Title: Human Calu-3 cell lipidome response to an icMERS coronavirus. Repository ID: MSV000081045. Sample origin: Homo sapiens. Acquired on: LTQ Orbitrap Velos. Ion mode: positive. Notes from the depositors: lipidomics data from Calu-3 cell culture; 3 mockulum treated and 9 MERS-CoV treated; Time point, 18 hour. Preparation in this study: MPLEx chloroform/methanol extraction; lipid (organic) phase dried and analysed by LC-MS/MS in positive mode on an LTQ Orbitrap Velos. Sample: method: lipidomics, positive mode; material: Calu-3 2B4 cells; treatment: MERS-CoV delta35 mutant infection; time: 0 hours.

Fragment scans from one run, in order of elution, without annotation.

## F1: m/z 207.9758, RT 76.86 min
148.1114 2
149.8856 1
150.0911 2
166.0859 3
190.1222 3
190.1590 1
207.9760 100

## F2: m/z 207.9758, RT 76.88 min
124.0458 45
127.1265 21
138.1273 21
148.0860 22
149.1106 13
151.0349 42
162.0164 18
163.1649 12
164.0991 16
166.0631 100
180.1687 63
180.8985 33
190.1375 99
191.1227 71

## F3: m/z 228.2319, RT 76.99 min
114.1283 5
124.9493 5
128.0995 37
130.1286 8
168.1419 22
169.1081 11
170.1918 10
182.1781 8
183.0826 6
186.0407 30
192.2339 15
210.2167 100
211.2038 35
211.9809 6

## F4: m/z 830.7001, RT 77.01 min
183.9787 100
482.2732 2
574.6210 4
592.4918 2
631.6885 3
689.7940 5
710.6896 2
768.9791 2
770.7297 4
771.8122 3
772.8235 3
787.6416 2
812.8705 19
813.7783 5

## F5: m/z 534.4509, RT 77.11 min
155.1029 7
335.1991 7
363.1767 10
439.3727 7
457.3307 7
473.6744 7
474.7010 22
476.4864 14
477.1704 10
498.5297 13
499.3116 6
516.5053 100
517.4787 52
518.5049 6

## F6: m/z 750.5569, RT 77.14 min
361.4172 12
364.3640 100
387.2237 35
390.2641 67
392.3276 15
609.5360 15
626.5880 10
690.4689 12
691.6614 9
692.8835 23
715.6814 10
720.0399 7
732.7073 41
733.8560 18

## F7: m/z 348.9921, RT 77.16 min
86.1049 6
179.0753 7
191.0418 5
195.1075 8
249.1372 5
279.2804 5
289.0783 31
291.1400 20
303.3280 14
305.2487 6
321.2814 14
331.2732 100
332.1992 15
339.9882 8

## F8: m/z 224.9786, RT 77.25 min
137.0888 54
151.0775 76
161.1309 25
163.0967 45
164.1581 28
165.1788 100
167.0998 29
168.1905 48
179.2100 77
182.2112 42
183.0770 78
189.2249 27
197.1969 51
208.2031 86

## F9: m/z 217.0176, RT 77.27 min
111.1471 14
114.0667 9
143.0232 6
155.0738 98
157.1354 100
158.0056 17
158.9129 7
161.2081 6
173.1427 86
175.1157 29
175.9780 9
189.1044 22
190.1510 9
199.0511 91

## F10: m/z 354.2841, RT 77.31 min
103.0279 100
175.0332 70
183.0537 9
222.2835 7
266.2109 3
267.0676 4
278.1646 4
281.1536 2
295.0734 15
296.1695 7
312.1599 3
336.3041 43
337.2874 38
338.1534 2

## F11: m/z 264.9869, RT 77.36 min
221.9929 12
222.9770 100
223.9782 84
224.9789 38
247.9727 4
248.9728 2
264.9869 82

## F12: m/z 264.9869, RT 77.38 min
137.0733 11
139.0767 7
149.1908 8
163.0993 9
169.0960 7
177.1368 9
181.0973 13
193.1560 8
205.0072 26
207.1999 18
219.2617 25
223.0239 14
229.2236 9
247.1929 100

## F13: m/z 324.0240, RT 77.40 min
180.0439 13
181.9996 7
236.1646 8
237.9556 6
250.1779 6
263.0700 8
264.0409 75
265.0333 80
265.9990 24
282.2190 17
283.0760 5
305.2596 25
306.2778 100
307.2710 34

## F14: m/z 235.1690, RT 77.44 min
133.0475 4
137.0792 4
151.0307 4
157.0296 4
165.0726 5
175.0757 9
177.0688 9
179.1208 25
189.1686 10
193.0114 100
194.0680 10
207.0997 5
217.1806 50
218.1689 6

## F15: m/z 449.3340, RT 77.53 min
86.0999 9
99.0900 11
141.0410 36
142.1725 22
290.1714 34
291.1822 40
308.2444 21
309.2111 9
365.2774 9
389.2533 17
390.1812 11
391.1888 13
431.3923 100
432.3828 28

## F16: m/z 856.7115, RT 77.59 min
183.9785 100
572.9171 8
574.7553 9
592.4396 7
593.9656 4
652.5233 4
769.7618 4
771.7176 4
774.6050 5
796.8038 8
797.6323 6
820.7283 4
838.8107 21
839.7618 7

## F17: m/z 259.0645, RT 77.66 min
156.9704 20
163.1154 15
171.0880 16
175.0473 17
185.1527 35
199.0792 45
201.0385 17
203.1976 19
213.0720 24
216.0938 15
217.0946 38
230.9943 22
241.2387 100
242.1173 31

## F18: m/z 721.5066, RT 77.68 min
117.8702 6
182.9628 5
184.0732 75
185.0764 7
338.3779 100
339.3803 25
345.4280 6
367.7269 6
566.6234 33
567.6241 35
632.7061 31
633.7147 13
650.7253 6
677.4617 5

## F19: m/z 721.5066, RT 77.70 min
184.0805 12
339.2996 18
352.6558 11
537.6928 10
566.7553 49
567.6897 100
632.8281 40
633.7941 33
661.4963 30
663.3986 17
685.5684 13
703.5427 40
704.3721 15
705.3755 10

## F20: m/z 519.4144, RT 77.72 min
201.2327 6
307.2002 5
437.0804 7
445.3271 10
457.5570 8
459.3444 33
460.4382 9
461.2335 19
475.5507 6
476.4190 7
483.5453 7
501.5885 100
502.4655 11
510.8494 9

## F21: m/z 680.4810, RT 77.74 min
407.2863 8
409.2495 10
498.5120 9
566.4525 8
575.3988 8
596.4905 12
603.4891 13
620.4716 45
622.7072 24
624.5214 33
645.5759 8
662.5601 100
663.5745 51
671.6137 11

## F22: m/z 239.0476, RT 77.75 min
116.9678 54
117.9712 16
138.0003 100
138.9846 7
156.0110 10
162.0003 44
179.0267 98
180.0109 7
180.9949 61
182.1538 24
195.0364 7
196.0395 39
197.0405 83
222.1848 8

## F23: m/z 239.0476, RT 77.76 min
89.0574 4
124.0985 5
133.0164 12
151.1097 4
177.1442 6
178.1010 5
179.0183 100
181.1587 7
182.2240 12
193.1988 6
196.0715 20
197.0209 57
221.1824 59
222.1004 17

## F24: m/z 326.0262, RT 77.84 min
193.1626 4
251.1143 8
264.9908 8
266.0959 100
267.1155 60
268.1711 7
281.1959 4
282.2944 5
284.0903 8
298.3029 6
307.2661 10
308.3793 44
309.3431 14
318.0261 5

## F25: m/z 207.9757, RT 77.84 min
98.0966 1
116.0544 1
148.1129 1
166.0864 3
181.9175 1
190.1233 3
190.1582 2
207.9761 100

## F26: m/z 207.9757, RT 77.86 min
112.0635 6
116.0808 4
130.8988 4
148.1074 43
151.1464 11
165.1837 38
166.0550 15
166.9103 25
179.0905 15
180.0819 55
180.9750 15
190.1618 100
191.1226 82
193.0603 63

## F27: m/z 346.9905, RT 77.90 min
122.0787 10
137.0575 10
209.1591 11
233.2094 10
248.9945 11
262.1393 15
263.2528 10
275.2572 18
287.1661 32
291.2375 16
305.1934 10
319.2077 10
329.2213 100
345.2126 15

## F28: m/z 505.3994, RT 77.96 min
178.9074 6
293.2788 9
420.1765 10
431.4270 10
443.4888 8
445.3501 32
446.5452 8
459.2780 10
460.4177 10
469.4925 15
487.4659 100
488.4976 43
496.9056 40
497.5654 28

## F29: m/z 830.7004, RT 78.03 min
183.9348 100
573.8800 7
689.7090 5
700.5710 3
711.6692 3
745.8571 4
756.5807 4
770.2858 3
770.9300 4
771.6895 5
772.9059 7
787.6864 5
795.5987 3
812.8593 19

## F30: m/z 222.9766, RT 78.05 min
109.0920 5
113.0987 6
123.1072 7
159.0952 7
163.0720 30
167.0848 6
177.2068 9
181.2244 8
182.0715 22
187.1433 16
195.1317 18
205.1364 100
206.0962 14
206.9590 6

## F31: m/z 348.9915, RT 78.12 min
95.0852 33
109.1022 35
146.1414 38
162.0002 28
248.3001 41
288.9824 100
300.8398 36
326.9753 29
347.2312 29

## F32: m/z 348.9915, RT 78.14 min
163.1708 8
199.2140 7
285.2880 12
287.3139 9
289.1636 19
291.2639 32
305.2166 11
306.3298 9
307.3401 14
313.3199 15
321.2161 17
330.3632 13
331.3654 100
332.2723 11

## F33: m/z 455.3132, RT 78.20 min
209.0857 13
307.2203 20
325.3026 17
337.1008 14
367.2536 15
370.3393 19
371.1900 29
373.0047 14
381.1880 21
395.2508 84
397.2676 54
437.3944 100
438.4124 75
446.9698 14

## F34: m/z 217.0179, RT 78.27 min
59.0566 14
109.1218 8
115.0776 13
130.0180 7
137.0375 7
155.0739 93
157.1445 56
157.9324 28
159.0226 8
173.0207 100
175.0623 20
189.1324 10
199.0152 77
200.0873 10

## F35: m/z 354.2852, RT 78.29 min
103.0261 100
123.0827 4
175.0432 66
254.2592 4
267.0910 9
268.9875 4
286.9970 5
292.1718 4
293.2737 3
295.1530 12
298.1938 3
310.9798 6
336.3825 34
337.2964 56

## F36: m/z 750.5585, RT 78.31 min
364.2463 100
387.3822 38
390.3046 49
392.3705 21
609.6409 37
627.6707 10
690.6406 8
691.4840 8
692.9246 25
707.6330 28
708.7141 8
732.0710 9
732.8528 59
733.6812 12

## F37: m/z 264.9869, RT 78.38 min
221.9929 8
222.9769 100
223.9781 76
224.9789 26
247.9717 2
264.9868 79

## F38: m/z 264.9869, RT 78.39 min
121.1267 10
149.1012 8
163.1772 6
173.1910 7
181.0332 11
205.1052 25
207.1646 11
219.2111 15
223.1248 12
229.2889 18
237.2426 15
246.2191 11
247.2439 100
248.2838 21

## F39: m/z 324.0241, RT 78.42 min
139.0403 5
179.0070 6
180.0257 10
181.0040 7
264.0443 61
265.0323 94
266.1299 31
267.1400 7
282.1328 13
283.2089 8
287.0898 6
305.2311 31
306.2292 100
307.2321 28

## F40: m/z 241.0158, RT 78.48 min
109.1167 4
113.0615 2
120.9832 3
139.0480 2
169.0756 3
180.9248 100
181.9016 80
182.9769 13
195.1106 9
199.0869 7
199.9886 5
205.2593 7
223.0884 45
224.0316 7

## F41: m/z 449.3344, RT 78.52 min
85.0856 15
141.1428 33
142.1478 27
289.3299 16
290.1529 29
291.1798 39
308.2431 12
309.2755 16
389.2841 24
391.2314 22
405.4509 10
431.4027 100
432.3464 31
433.3404 13

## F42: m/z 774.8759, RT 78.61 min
184.0733 15
774.8774 100

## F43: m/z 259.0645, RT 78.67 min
151.1739 10
152.9896 9
156.9241 21
163.1988 9
199.1157 62
200.0626 14
201.1645 27
215.1128 26
216.9764 63
217.8614 24
223.0160 18
230.0012 17
241.1198 100
242.1446 34

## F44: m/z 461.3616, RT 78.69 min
85.0472 32
99.0761 41
141.0432 68
148.9425 19
155.1147 53
289.1597 100
303.1615 67
307.2101 40
321.2713 41
373.3806 12
401.2635 30
403.2313 35
443.3098 60
444.3077 18

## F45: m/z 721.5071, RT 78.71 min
184.0968 28
595.4727 19
619.4322 16
637.2119 40
658.2532 15
661.2573 47
662.6403 24
663.5490 30
679.6833 26
685.3436 20
691.1298 13
703.5129 100
704.4835 53
705.5453 24

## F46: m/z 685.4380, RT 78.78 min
341.0282 12
355.0833 25
356.1786 19
429.0721 96
430.0377 100
431.1008 27
570.4424 15
600.3802 18
625.4742 24
627.3829 14
649.5831 13
666.9553 10
667.6895 65
668.7081 61

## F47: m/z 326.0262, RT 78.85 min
137.0598 5
138.0080 5
151.1280 4
251.1364 10
265.0849 5
265.9806 100
266.9537 64
268.1447 8
269.0184 4
284.1657 5
290.2337 5
307.2836 9
308.2253 56
309.1960 17

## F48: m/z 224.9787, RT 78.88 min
151.1852 7
161.1163 6
164.1095 9
165.0377 14
167.0013 4
168.1292 9
179.0407 24
182.1245 8
183.1420 18
183.9109 18
189.1258 6
197.0838 5
207.0902 100
208.0950 18

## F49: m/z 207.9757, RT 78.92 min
112.0273 11
116.0786 24
137.8234 10
149.1696 18
150.1679 15
151.1561 17
162.1229 26
164.0025 22
166.1635 67
167.0316 13
172.1337 19
190.2028 100
191.1398 42
202.1141 14

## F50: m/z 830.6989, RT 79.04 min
184.0218 100
311.3151 4
391.4672 4
574.6302 8
645.6034 3
689.8469 19
705.6050 3
749.3009 3
757.5569 3
770.6959 14
772.8722 7
788.6664 3
812.7320 8
813.6628 8

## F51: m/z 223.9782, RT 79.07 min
110.0580 21
124.1184 43
148.0287 53
152.0755 25
163.9234 100
167.1933 15
168.0722 25
178.1324 26
181.9260 48
182.9292 25
196.1248 23
206.1254 83
207.1868 57
208.1148 22

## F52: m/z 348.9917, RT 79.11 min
123.1150 71
136.0672 58
141.8822 54
143.8762 58
169.9746 56
207.9614 69
249.8127 58
264.3146 70
265.8152 62
284.1616 52
288.9831 100
324.3398 59

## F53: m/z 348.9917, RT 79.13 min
179.0626 14
195.0980 15
233.2022 9
273.2146 13
279.1985 9
287.1998 9
289.2221 23
291.1288 22
303.3590 10
307.2111 14
313.3578 16
331.3651 100
332.3046 22
340.0489 6

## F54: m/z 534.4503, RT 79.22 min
357.1118 12
405.0666 12
447.4394 10
449.1045 25
460.2676 13
471.3089 13
473.1627 15
474.4163 45
475.2435 30
476.2785 14
477.1380 13
516.4227 72
517.4789 100
526.0869 19

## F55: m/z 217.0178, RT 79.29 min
111.0172 8
154.9527 67
156.9685 100
158.0230 23
158.9646 6
160.9971 8
173.0520 84
175.1155 6
176.0155 7
181.0162 9
181.9658 13
189.0976 15
199.0990 95
200.0901 8

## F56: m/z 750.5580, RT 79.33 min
364.2670 100
387.3320 30
390.3822 68
392.3310 28
609.6688 30
627.6158 12
635.0344 12
665.6904 22
690.6545 33
693.3660 22
707.5450 43
714.7608 19
732.9099 78
741.9609 15

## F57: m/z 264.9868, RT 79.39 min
221.9926 8
222.9769 100
223.9781 77
224.9788 28
264.9869 85

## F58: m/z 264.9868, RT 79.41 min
109.1481 9
123.1432 9
163.1332 9
181.0267 9
205.1116 16
206.0240 7
207.0301 12
209.1854 9
219.2014 19
223.1759 12
229.2099 9
246.2505 7
247.1291 100
248.1725 8

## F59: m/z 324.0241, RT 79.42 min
222.9766 18
264.0031 44
264.9870 100
265.9891 6

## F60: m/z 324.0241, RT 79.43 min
179.9792 5
193.1404 5
239.0586 10
264.0577 100
264.9436 93
265.9125 28
266.9127 8
268.2979 6
282.1522 18
283.0509 9
289.1312 9
305.3481 10
306.2582 94
307.2153 30

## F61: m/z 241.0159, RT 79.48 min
109.1178 3
113.0492 3
153.1358 2
165.1747 2
177.0946 3
180.9113 100
181.9258 89
182.9000 16
195.1230 7
199.1542 10
205.1438 7
213.1257 4
223.1454 41
224.1350 3

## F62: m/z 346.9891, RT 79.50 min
108.9551 9
203.1722 9
226.0929 9
231.0788 8
277.2630 16
287.2168 14
289.1772 21
303.1906 8
304.1802 10
305.0740 21
305.9824 9
311.3081 11
329.2316 100
330.1606 21

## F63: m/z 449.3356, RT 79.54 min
85.0940 12
86.1098 12
141.0520 43
142.0827 25
143.1198 9
289.2939 13
290.1631 28
291.2168 46
309.2538 13
365.2401 9
389.2085 27
391.2484 19
431.3642 100
432.3816 25

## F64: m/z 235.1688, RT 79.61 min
113.0738 3
125.1429 3
137.1508 4
139.1086 5
161.1408 3
175.1270 11
176.0491 3
177.0745 12
178.1578 3
179.0999 23
193.0108 100
194.1090 7
217.2464 51
218.1166 9

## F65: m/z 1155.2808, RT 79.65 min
518.2251 64
758.8793 32
882.6417 58
890.0353 44
973.9227 36
992.8406 30
1024.7206 60
1095.3025 49
1096.0992 46
1111.1626 48
1119.1484 60
1135.0762 36
1137.3300 100
1138.1329 70

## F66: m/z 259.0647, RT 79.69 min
123.1144 16
125.0669 27
156.9727 18
169.0669 20
184.8909 15
189.1312 16
199.0808 41
201.1781 18
215.0380 17
217.0016 100
223.2010 18
231.1361 24
241.1599 68
242.1945 37

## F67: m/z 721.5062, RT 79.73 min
184.0231 23
533.5369 13
577.4040 12
597.6727 12
603.6271 16
632.8145 13
636.0375 13
661.5370 20
677.6534 13
685.7493 12
702.8548 39
703.6646 100
704.5445 22
705.8316 13

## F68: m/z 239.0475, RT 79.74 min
116.9679 27
117.9711 10
138.0004 58
156.0107 6
162.0005 31
179.0269 100
180.0114 8
180.9951 41
182.1538 14
195.0362 7
196.0394 32
197.0407 65
221.2022 5
222.1852 5

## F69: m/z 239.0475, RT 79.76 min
89.0502 4
124.1480 3
132.9894 6
179.0091 100
180.0376 3
181.1461 6
182.1797 9
193.1403 5
195.1193 4
196.0735 16
197.1176 39
203.2455 5
221.1451 50
222.1479 8

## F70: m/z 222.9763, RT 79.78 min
123.1459 9
140.0752 6
149.1632 7
163.0907 34
165.1578 16
177.0937 10
179.1493 11
181.2177 9
181.9778 14
187.1125 7
195.1218 8
205.0671 100
206.0749 11
207.0385 11

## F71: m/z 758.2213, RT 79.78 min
147.0658 6
149.0451 17
184.0731 100
221.0841 14
225.0421 11
230.0768 3
239.0966 4
281.0517 25
299.0626 18
341.0187 20
355.0696 12
359.0281 18
415.0372 14
444.7492 3

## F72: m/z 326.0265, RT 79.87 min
183.1717 3
221.1710 4
241.1533 4
264.7307 5
265.9695 100
266.9590 57
268.1606 5
281.2524 3
283.1449 3
290.2993 4
291.2018 4
307.3272 4
308.1645 27
309.2305 20

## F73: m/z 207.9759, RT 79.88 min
125.0698 1
148.1123 2
151.1231 1
165.9747 1
166.0863 3
166.9415 1
190.1218 2
207.9761 100

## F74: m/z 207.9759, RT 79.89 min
91.0908 10
96.0201 13
107.9742 14
110.0112 14
116.0385 14
148.0038 9
151.1250 14
165.1393 46
165.9537 25
167.0473 10
180.1938 25
190.0771 100
191.0353 30
193.1427 30

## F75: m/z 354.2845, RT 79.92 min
102.9865 100
175.0574 50
183.1032 4
193.0491 5
222.1444 3
223.1398 3
266.1928 4
267.0504 4
294.2771 7
295.0984 3
296.2106 3
297.2225 3
336.2837 33
337.2528 45

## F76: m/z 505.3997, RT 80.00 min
365.3320 8
420.2749 8
421.0393 15
429.3902 10
445.3370 42
446.3164 13
447.2598 27
459.5302 10
461.2278 10
463.2936 8
469.3380 14
487.4200 100
488.2361 36
496.9688 41

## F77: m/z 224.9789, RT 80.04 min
95.0693 4
123.0441 5
150.0818 4
165.1396 18
168.1231 12
179.1565 20
181.1600 5
182.1458 11
183.0792 19
183.9835 10
189.1137 5
197.1586 8
207.1443 100
208.2112 15

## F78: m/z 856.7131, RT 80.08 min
183.9533 100
372.2812 6
574.6593 7
601.7116 9
715.7287 6
718.1266 6
769.5673 5
771.6066 13
796.6682 23
797.8362 16
798.9576 17
821.1605 6
838.9237 26
839.7134 12

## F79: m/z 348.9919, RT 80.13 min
121.1010 49
133.0687 43
178.1237 42
181.9010 43
206.1475 41
258.1846 51
288.9826 100

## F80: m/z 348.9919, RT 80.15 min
137.1111 14
179.1084 14
195.1481 16
235.0843 14
252.3108 12
266.9083 15
289.1690 15
291.1810 31
307.0867 11
313.2123 10
321.2921 10
331.2834 100
332.1857 13
340.2526 17

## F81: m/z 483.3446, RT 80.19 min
295.1738 14
301.2510 19
329.2746 23
339.1680 12
343.2610 26
401.1750 14
421.3175 11
423.3127 39
424.1426 10
425.3020 27
447.4440 14
465.3329 100
466.3517 70
475.2159 29

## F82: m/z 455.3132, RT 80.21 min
251.2812 16
315.1949 20
325.2234 15
329.2514 16
367.1779 22
370.1307 16
371.0780 31
372.8463 27
395.1389 65
397.3535 31
409.2342 13
437.3153 100
438.2654 37
447.2234 17

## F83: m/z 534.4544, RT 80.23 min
404.3807 15
452.3446 23
453.2173 17
473.5144 27
474.2054 55
475.1756 66
476.3677 41
490.5167 24
498.1203 17
499.4644 20
516.5421 96
517.5097 100
525.3058 17
526.6000 14

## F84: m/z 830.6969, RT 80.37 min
183.9450 100
409.0945 4
526.2894 3
573.7309 6
574.7028 5
639.4783 4
656.5156 4
689.8083 17
745.7975 7
770.7100 13
771.7759 4
772.8445 4
812.6495 19
813.7010 16

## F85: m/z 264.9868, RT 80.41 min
221.9928 7
222.9769 100
223.9781 80
224.9789 27
264.9869 83

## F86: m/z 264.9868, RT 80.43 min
151.0667 8
177.0580 10
181.1020 11
195.2028 10
204.1734 12
205.1421 19
206.1534 7
206.9992 13
209.1924 9
223.1493 15
237.2075 15
246.2393 9
247.1766 100
248.0959 13

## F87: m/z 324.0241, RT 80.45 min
163.9596 7
180.0659 22
239.1848 9
263.9878 91
265.0418 100
265.9733 32
268.1055 11
277.1581 10
278.2096 9
281.0855 14
282.2162 8
305.3103 20
306.2469 81
307.2271 29

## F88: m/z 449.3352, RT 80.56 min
141.1232 24
142.1569 16
143.1600 9
290.2231 30
291.2113 40
308.2828 15
309.3148 11
389.2097 29
390.1224 10
391.3831 16
413.4006 16
431.4560 100
432.5196 18
433.2526 11

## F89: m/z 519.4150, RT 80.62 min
213.1771 12
403.2056 13
431.2254 14
445.3268 28
459.2303 69
460.1945 17
461.2365 41
473.2545 13
483.5017 13
484.4099 13
501.4507 100
502.4294 31
503.3482 15
511.0229 50

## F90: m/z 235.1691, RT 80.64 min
95.0932 2
123.1345 4
165.1032 3
173.0194 2
175.0869 18
177.1530 8
178.2284 4
179.1738 17
192.9784 100
193.9929 6
199.2316 4
207.2409 3
217.1703 43
218.1726 5

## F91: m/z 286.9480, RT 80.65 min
104.9921 100
141.8439 2
146.9933 2
157.0559 2
177.0678 32
204.9576 5
224.9639 4
230.0043 2
